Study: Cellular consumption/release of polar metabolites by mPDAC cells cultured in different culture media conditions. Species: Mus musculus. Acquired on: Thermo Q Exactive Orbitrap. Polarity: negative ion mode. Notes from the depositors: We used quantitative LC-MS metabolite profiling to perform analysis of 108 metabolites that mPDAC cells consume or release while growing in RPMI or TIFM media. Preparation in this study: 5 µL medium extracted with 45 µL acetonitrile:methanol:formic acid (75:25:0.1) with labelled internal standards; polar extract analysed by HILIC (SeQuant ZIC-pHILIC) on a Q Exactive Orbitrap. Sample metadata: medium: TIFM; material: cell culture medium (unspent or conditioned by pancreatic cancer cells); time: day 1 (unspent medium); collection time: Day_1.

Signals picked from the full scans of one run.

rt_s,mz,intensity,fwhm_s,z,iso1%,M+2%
328,133.062,8.6e4,18,-,-,-
328,304.081,6.9e4,17,-,-,-
328,325.047,5.5e4,18,-,-,-
328,424.020,3.2e4,23,-,-,-
328,472.070,3.0e4,11,-,-,-
328,112.018,2.2e4,13,-,-,-
328,263.999,2.0e4,19,-,-,-
328,432.166,2.0e4,12,-,-,-
328,165.070,1.9e4,19,-,-,-
329,135.069,1.4e5,16,-,-,-
329,481.198,8.5e4,19,-,-,-
329,305.039,6.7e4,19,-,-,-
329,555.244,6.7e4,19,-,-,-
329,381.010,4.5e4,19,-,-,-
329,244.061,3.9e4,5,-,-,-
329,669.089,3.0e4,11,1,53,-
329,509.117,2.8e4,11,-,-,-
329,365.050,2.7e4,22,-,-,-
329,591.111,2.3e4,11,-,-,-
329,369.021,2.1e4,14,-,-,-
329,334.984,2.1e4,7,-,-,-
331,425.017,1.2e5,22,-,-,-
331,327.047,9.3e4,18,-,-,-
331,200.058,3.6e4,17,-,-,-
331,170.033,3.1e4,16,-,-,-
331,415.070,2.5e4,22,-,-,-
331,541.226,2.3e4,18,-,-,-
331,443.027,2.2e4,24,-,-,-
331,131.055,2.2e4,20,-,-,-
332,502.995,4.8e4,19,-,-,-
332,637.895,2.5e4,23,-,-,-
332,110.026,2.4e4,19,-,-,-
333,569.259,5.8e4,13,1,29,-
333,166.019,2.5e4,19,-,-,-
333,136.045,1.9e4,8,-,-,-
334,163.063,4.5e4,14,-,-,-
334,181.052,3.3e4,17,-,-,-
334,583.274,3.3e4,19,-,-,-
334,326.045,2.9e4,20,-,-,-
334,426.018,2.4e4,19,-,-,-
